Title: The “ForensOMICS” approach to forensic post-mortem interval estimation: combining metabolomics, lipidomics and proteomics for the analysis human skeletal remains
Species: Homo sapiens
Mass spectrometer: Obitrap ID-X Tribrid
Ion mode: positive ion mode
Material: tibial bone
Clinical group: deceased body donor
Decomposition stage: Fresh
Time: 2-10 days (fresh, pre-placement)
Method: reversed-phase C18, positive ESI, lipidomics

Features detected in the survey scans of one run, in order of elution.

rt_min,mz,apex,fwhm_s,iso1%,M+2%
2.16,380.338,8.9e5,6,-,-
2.16,542.426,8.7e5,6,22,14
2.16,496.421,8.4e5,7,43,-
2.16,379.306,7.4e5,7,-,-
2.16,436.400,4.6e5,6,40,-
2.16,703.474,4.6e5,8,38,-
2.16,463.343,4.4e5,7,48,-
2.16,398.400,3.9e5,7,-,-
2.17,444.332,5.0e5,5,-,-
2.18,498.400,9.1e5,6,32,-
2.18,526.395,6.4e5,6,-,-
2.18,570.420,6.0e5,6,-,-
2.18,488.359,5.2e5,6,-,-
2.18,688.420,5.0e5,5,46,-
2.18,864.624,4.9e5,8,-,-
2.19,524.373,4.6e5,13,-,-
2.20,424.343,1.3e6,5,34,-
2.20,776.572,1.2e6,8,47,-
2.20,403.233,1.2e6,5,19,-
2.20,454.374,9.4e5,7,20,-
2.20,820.598,8.4e5,5,-,-
2.20,502.293,5.3e5,4,-,-
2.20,707.506,4.5e5,6,-,-
2.20,422.290,4.2e5,8,-,-
2.20,1052.764,3.9e5,8,-,-
2.25,546.400,2.2e6,7,-,-
2.25,687.725,1.8e6,3,46,34
2.25,752.446,1.1e6,6,42,-
2.25,482.324,7.8e5,7,-,-
2.25,766.744,4.0e5,5,-,-
2.25,705.490,3.9e5,17,-,-
2.28,688.520,1.8e6,7,32,7
2.28,502.374,1.7e6,6,32,-
2.28,732.546,1.1e6,12,44,-
2.28,547.403,7.8e5,6,-,-
2.28,765.741,7.1e5,4,-,-
2.28,641.777,4.8e5,6,85,-
2.28,410.348,4.5e5,11,25,-
2.28,355.285,4.0e5,7,-,-
2.29,395.277,6.1e5,6,27,-
